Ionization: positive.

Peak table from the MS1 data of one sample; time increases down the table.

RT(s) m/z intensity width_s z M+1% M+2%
90 385.841 3.3e1 8 - - -
91 149.935 4.2e1 5 - - -
92 137.965 3.9e1 23 - - -
92 251.969 3.1e1 4 - - -
93 686.011 4.8e1 10 - - -
93 361.958 3.7e1 6 - - -
93 700.039 3.1e1 6 - - -
93 688.006 2.9e1 9 - - -
94 261.058 6.0e1 12 - - -
94 145.050 4.5e1 7 - - -
94 263.020 3.8e1 6 - - -
94 216.960 3.6e1 3 - - -
94 223.977 3.0e1 9 - - -
94 253.964 5.0e1 3 - - -
94 467.973 3.7e1 4 - - -
94 177.055 3.4e1 12 - - -
94 409.006 3.0e1 3 - - -
94 532.971 3.0e1 10 - - -
94 702.005 2.9e1 4 - - -
94 706.018 2.9e1 4 - - -
95 178.036 1.3e2 10 - - -
95 476.006 9.8e1 8 - - -
95 292.990 7.4e1 6 - - -
95 460.023 6.5e1 7 1 37 -
95 224.971 6.1e1 4 - - -
95 734.039 4.9e1 6 - - -
95 251.965 7.3e1 5 - - -
95 396.054 7.3e1 5 - - -
95 639.036 7.3e1 5 - - -
95 412.011 7.0e1 6 - - -
95 416.011 6.9e1 6 - - -
95 452.847 4.7e1 4 - - -
95 532.981 4.5e1 7 - - -
95 130.046 4.3e1 4 - - -
95 359.096 3.5e1 5 - - -
95 448.855 3.0e1 4 - - -
96 931.031 4.5e1 5 1 27 52
96 456.843 3.8e1 5 - - -
96 455.847 3.6e1 9 - - -
96 297.949 3.4e1 8 - - -
96 252.973 1.1e2 5 - - -
96 413.010 6.1e1 8 - - -
97 149.934 4.2e1 7 - - -
98 216.964 5.1e1 6 - - -
99 185.973 9.3e1 14 - - -
99 453.849 5.2e1 6 - - -
99 214.968 4.9e1 7 - - -
99 148.061 2.9e1 10 - - -
99 171.971 4.2e1 12 - - -
100 224.973 9.2e1 13 - - -
100 231.976 8.4e1 13 - - -
100 229.970 5.7e1 9 - - -
100 456.848 4.8e1 3 - - -
100 233.971 5.1e1 8 - - -
101 186.979 1.2e2 7 - - -
101 182.964 8.1e1 12 - - -
101 450.851 6.2e1 12 - - -
101 413.004 4.6e1 3 - - -
101 413.820 2.9e1 8 - - -
101 169.975 1.1e2 12 - - -
101 255.994 8.8e1 13 - - -
101 258.987 5.1e1 8 - - -
102 217.961 4.8e1 5 - - -
102 454.843 3.8e1 5 - - -
102 130.050 3.8e1 23 - - -
102 277.036 8.5e1 5 - - -
103 187.966 5.2e1 5 - - -
103 380.845 3.6e1 4 - - -
104 413.012 3.1e1 3 - - -
104 308.090 9.7e1 5 - - -
105 102.128 3.5e1 4 - - -
106 182.961 7.6e1 3 - - -
106 124.040 9.2e1 4 - - -
106 125.969 4.6e1 22 - - -
107 384.838 3.5e1 8 - - -
107 100.963 3.3e1 10 - - -
110 142.992 7.6e1 52 - - -
110 380.839 4.1e1 5 - - -
110 386.848 3.7e1 6 - - -
110 136.076 2.9e1 6 - - -
110 142.962 2.9e1 6 - - -
111 165.055 8.1e1 5 - - -
111 289.979 3.6e1 9 - - -
111 217.968 1.0e2 4 - - -
111 307.076 8.0e1 4 - - -
111 186.955 7.6e1 7 - - -
111 171.991 7.3e1 5 - - -
111 201.977 3.1e1 6 - - -
112 166.075 4.5e1 4 - - -
112 281.056 4.1e1 6 - - -
113 140.953 6.6e1 12 - - -
113 147.941 6.3e1 6 - - -
113 241.155 4.3e1 13 - - -
113 170.042 3.0e1 4 - - -
114 379.838 3.3e1 6 - - -
115 133.108 4.1e1 6 - - -
115 386.840 3.6e1 6 - - -
115 286.094 3.2e1 5 - - -
115 149.936 4.6e1 7 - - -
116 268.102 9.4e1 3 - - -
116 154.968 8.9e1 83 - - -
116 298.088 2.9e1 6 - - -
117 178.993 4.2e1 22 - - -
118 147.941 6.2e1 4 - - -
118 125.965 5.5e1 18 - - -
118 116.958 3.4e1 4 - - -
118 130.968 4.7e1 16 1 17 -
118 144.965 3.5e1 6 - - -
119 380.839 4.4e1 15 - - -
120 281.049 3.6e1 19 - - -
120 152.057 3.0e1 3 - - -
121 139.988 9.6e1 97 - - -
121 147.941 6.2e1 5 - - -
121 386.846 3.5e1 5 - - -
122 149.932 4.8e1 12 - - -
122 156.971 3.0e1 11 - - -
122 201.978 2.9e1 10 - - -
122 140.034 1.1e2 4 - - -
123 138.979 7.6e1 19 - - -
123 384.840 4.0e1 13 - - -
124 186.980 9.8e1 4 - - -
124 382.836 4.1e1 8 - - -
124 383.839 3.8e1 13 - - -
124 381.844 3.2e1 5 - - -
125 177.054 3.6e1 20 - - -
126 140.953 7.1e1 29 - - -
126 281.052 3.9e1 6 - - -
126 385.840 3.4e1 12 - - -
126 386.842 3.5e1 17 - - -
126 262.968 3.1e1 5 - - -
127 126.969 2.9e1 6 - - -
127 180.088 1.1e2 4 - - -
127 342.140 9.7e1 4 - - -
127 100.960 3.0e1 6 - - -
127 379.846 3.0e1 9 - - -
128 149.937 5.2e1 7 - - -
128 124.041 5.0e1 5 - - -
128 188.980 3.2e1 6 - - -
128 286.095 3.0e1 7 - - -
128 277.958 4.7e1 3 - - -
128 116.953 3.1e1 16 - - -
129 377.930 7.0e1 4 - - -
129 383.934 5.3e1 4 - - -
129 284.956 8.8e1 5 - - -
129 372.907 8.6e1 5 - - -
129 403.919 8.1e1 4 - - -
129 199.927 7.0e1 4 - - -
129 388.928 5.1e1 5 - - -
129 241.464 4.5e1 3 - - -
129 170.963 3.3e1 5 - - -
129 310.965 3.0e1 3 - - -
129 515.913 3.0e1 4 - - -
130 144.006 1.2e2 5 - - -
130 240.925 1.1e2 6 - - -
130 240.465 9.0e1 4 - - -
130 289.019 8.3e1 5 - - -
130 258.936 7.5e1 5 - - -
130 336.928 7.2e1 6 - - -
130 376.902 5.6e1 4 - - -
130 335.920 3.3e1 3 - - -
130 212.932 3.0e1 5 - - -
130 240.928 1.3e2 4 - - -
130 197.929 1.2e2 5 - - -
130 286.938 1.2e2 3 - - -
130 163.991 1.2e2 5 - - -
130 374.904 1.0e2 6 - - -
130 292.943 9.7e1 4 - - -
130 284.961 8.6e1 5 - - -
130 169.967 7.9e1 5 - - -
130 282.939 5.2e1 5 - - -
130 239.467 4.4e1 4 - - -
130 236.935 4.3e1 5 - - -
131 321.047 7.0e1 5 - - -
131 405.916 3.0e1 5 - - -
131 323.043 3.0e1 5 - - -
132 254.163 9.0e1 4 - - -
132 126.973 3.0e1 5 - - -
132 378.843 3.1e1 11 - - -
133 142.990 6.7e1 6 - - -
133 176.969 4.4e1 4 - - -
134 130.967 6.0e1 39 - - -
134 119.958 3.1e1 5 - - -
135 178.988 3.7e1 9 - - -
135 177.054 4.1e1 10 - - -
137 325.135 3.2e1 5 - - -
138 147.937 6.2e1 11 - - -
138 114.958 6.0e1 6 - - -
138 125.966 5.7e1 29 - - -
138 382.845 3.7e1 5 - - -
138 149.025 3.7e1 21 - - -
139 149.933 5.1e1 12 - - -
139 384.839 3.8e1 6 - - -
139 380.841 4.2e1 14 - - -
140 371.125 3.5e1 4 - - -
140 180.019 3.3e1 5 - - -
141 508.201 4.5e1 3 - - -
141 339.053 4.1e1 4 - - -
141 100.959 3.1e1 6 - - -
142 193.002 1.2e2 4 - - -
142 321.094 9.1e1 3 - - -
142 305.120 6.9e1 4 - - -
142 189.993 5.8e1 4 - - -
142 194.998 5.6e1 4 - - -
143 186.005 7.4e1 6 - - -
143 182.963 7.9e1 20 - - -
144 291.083 5.6e1 4 - - -
144 384.848 3.4e1 3 - - -
144 309.047 3.2e1 5 - - -
144 275.112 4.9e1 5 - - -
144 177.052 3.5e1 3 - - -
145 355.051 7.9e1 4 - - -
145 306.041 4.5e1 5 - - -
146 114.960 6.7e1 27 - - -
146 297.083 5.4e1 8 - - -
147 113.965 1.2e2 78 - - -
148 384.841 3.6e1 6 - - -
149 177.054 4.0e1 9 - - -
149 281.053 3.0e1 6 - - -
150 140.954 7.4e1 11 - - -
150 242.057 5.9e1 3 - - -
150 131.050 3.9e1 3 - - -
150 196.062 1.1e2 4 - - -
150 124.040 3.1e1 2 - - -
150 393.010 2.9e1 5 - - -
151 196.059 9.3e1 5 - - -
151 149.933 3.9e1 5 - - -
151 271.882 3.3e1 7 - - -
152 142.992 6.5e1 20 - - -
152 520.986 3.2e1 7 - - -
153 386.841 3.3e1 13 - - -
153 271.876 3.4e1 7 - - -
154 133.976 5.1e1 25 - - -
154 382.171 3.7e1 4 - - -
154 383.840 3.5e1 7 - - -
154 185.989 3.1e1 4 - - -
154 382.843 3.9e1 9 - - -
155 256.044 7.3e1 3 - - -
155 158.081 3.4e1 8 - - -
155 358.090 3.3e1 4 - - -
155 384.846 3.5e1 2 - - -
155 217.104 2.9e1 3 - - -
156 178.088 3.1e1 2 - - -
156 429.127 7.5e1 5 - - -
156 147.933 5.0e1 4 - - -
156 149.024 3.3e1 11 - - -
157 116.962 4.4e1 15 - - -
157 126.968 2.9e1 7 - - -
157 149.935 5.0e1 8 - - -
157 382.838 4.7e1 13 - - -
157 281.052 3.0e1 6 - - -
158 380.843 4.1e1 8 - - -
158 178.992 4.5e1 27 - - -
159 297.082 4.8e1 13 - - -
159 119.960 3.8e1 33 - - -
159 100.961 3.5e1 6 - - -
159 386.840 3.4e1 4 - - -
159 383.845 3.9e1 10 - - -
160 385.843 2.9e1 21 - - -
160 433.129 2.9e1 3 - - -
160 125.966 5.4e1 9 - - -
161 140.951 6.5e1 6 - - -
161 380.838 4.1e1 4 - - -
161 126.966 3.6e1 4 - - -
162 147.937 6.4e1 6 - - -
162 149.933 5.7e1 12 - - -
162 182.964 7.0e1 24 - - -
163 138.980 1.1e2 47 - - -
164 142.990 5.7e1 12 - - -
165 108.963 2.9e1 28 - - -
166 386.844 3.4e1 9 - - -
167 238.093 8.6e1 3 - - -
167 294.015 5.9e1 3 - - -
167 453.057 5.1e1 4 - - -
167 177.055 3.9e1 16 - - -
167 534.019 3.4e1 5 - - -
167 220.085 1.0e2 4 - - -
167 188.111 8.0e1 4 - - -
167 400.141 7.2e1 4 - - -
167 296.008 5.2e1 3 - - -
167 456.069 4.7e1 4 - - -
167 383.839 3.6e1 8 - - -
168 319.130 1.1e2 3 - - -
168 297.085 5.0e1 4 - - -
169 142.994 4.7e1 4 - - -
171 346.072 4.0e1 3 - - -
171 149.025 3.3e1 12 - - -
172 191.021 1.2e2 3 1 11 42
172 350.062 1.0e2 3 - - -
172 135.102 1.0e2 3 - - -
172 314.180 7.2e1 4 - - -
172 351.071 4.9e1 3 - - -
172 454.123 3.1e1 5 - - -
172 337.112 3.0e1 3 - - -
172 160.971 3.0e1 4 - - -
173 100.958 3.3e1 11 - - -
173 382.836 4.1e1 5 - - -
173 383.843 3.9e1 10 - - -
173 116.960 3.3e1 3 - - -
174 128.952 6.8e1 74 - - -
174 147.936 6.1e1 11 - - -
174 130.065 4.2e1 3 - - -
175 149.936 5.6e1 14 - - -
175 159.971 5.0e1 6 - - -
175 386.841 3.1e1 4 - - -
175 289.996 1.2e2 3 - - -
175 157.975 9.1e1 4 - - -
175 285.988 8.2e1 3 - - -
175 439.012 3.8e1 3 - - -
175 322.026 3.5e1 3 - - -
177 384.839 3.2e1 11 - - -
177 382.843 4.7e1 5 - - -
178 381.836 2.9e1 6 - - -
179 114.960 6.6e1 12 - - -
179 142.989 4.8e1 4 - - -
180 487.118 4.8e1 4 - - -
180 177.053 4.0e1 11 - - -
181 744.119 4.4e1 3 - - -
181 462.108 3.0e1 3 - - -
182 792.899 7.3e1 4 - - -
182 631.869 4.1e1 3 - - -
182 795.911 3.3e1 4 - - -
182 794.898 7.5e1 3 - - -
182 451.972 6.8e1 4 - - -
182 470.981 6.7e1 5 - - -
182 315.928 5.2e1 4 - - -
182 1052.929 5.2e1 3 - - -
182 716.940 4.9e1 4 - - -
182 623.873 4.6e1 3 - - -
182 625.867 4.1e1 4 - - -
182 917.051 3.6e1 3 - - -
182 1093.069 3.6e1 3 - - -
182 936.999 3.5e1 4 - - -
182 710.946 3.0e1 4 - - -
183 325.094 1.1e2 4 - - -
183 899.040 1.0e2 3 - - -
183 114.038 9.0e1 4 - - -
183 374.074 8.3e1 4 - - -
183 1378.018 7.8e1 4 1 55 66
183 712.946 7.7e1 4 - - -
183 470.975 7.6e1 4 - - -
183 577.065 7.5e1 4 - - -
183 1376.012 7.4e1 4 - - -
183 916.062 7.4e1 4 - - -
183 145.049 7.0e1 5 - - -
183 316.944 7.0e1 5 - - -
183 344.098 6.5e1 4 - - -
183 449.985 5.8e1 4 - - -
183 819.083 5.3e1 4 - - -
183 796.896 4.6e1 4 1 53 45
183 926.986 4.6e1 3 - - -
183 538.133 3.9e1 4 - - -
183 634.988 3.7e1 3 - - -
183 460.002 3.5e1 5 - - -
183 450.970 3.3e1 3 - - -
183 919.052 3.3e1 2 - - -
183 821.078 3.3e1 3 1 35 -
183 929.483 3.1e1 2 - - -
183 276.999 2.9e1 6 - - -
183 624.861 2.9e1 5 - - -
183 474.972 1.1e2 6 - - -
183 400.022 8.6e1 6 - - -
183 516.982 8.1e1 4 1 41 29
183 690.018 7.3e1 3 - - -
183 714.945 7.2e1 4 - - -
183 509.954 6.9e1 4 1 28 -
183 927.993 6.1e1 4 1 83 66
183 640.034 5.7e1 3 - - -
183 196.047 5.7e1 5 - - -
183 1054.927 5.1e1 2 - - -
183 103.059 5.0e1 6 - - -
183 313.925 4.6e1 2 - - -
183 147.933 4.5e1 4 - - -
183 236.946 4.1e1 5 - - -
183 647.923 3.3e1 3 - - -
183 654.017 3.1e1 3 - - -
183 629.867 2.9e1 3 - - -
184 297.082 5.1e1 15 - - -
184 130.066 3.0e1 3 - - -
184 800.127 8.5e1 5 - - -
184 806.125 7.0e1 3 - - -
184 146.063 5.5e1 8 - - -
185 495.970 4.3e1 6 - - -
185 174.989 3.9e1 3 - - -
186 140.997 7.8e1 5 - - -
186 281.049 3.0e1 10 - - -
186 493.974 7.4e1 8 - - -
187 114.960 5.4e1 4 - - -
187 178.988 4.2e1 6 - - -
187 185.987 3.2e1 8 - - -
187 182.966 5.4e1 8 - - -
188 425.047 1.3e2 3 - - -
188 388.999 1.2e2 3 - - -
188 384.022 1.1e2 3 - - -
188 139.988 8.9e1 14 - - -
188 427.045 6.4e1 3 - - -
188 382.017 6.1e1 3 - - -
188 391.000 5.2e1 2 - - -
188 764.046 4.4e1 4 - - -
188 766.048 4.4e1 3 - - -
188 149.024 3.0e1 12 - - -
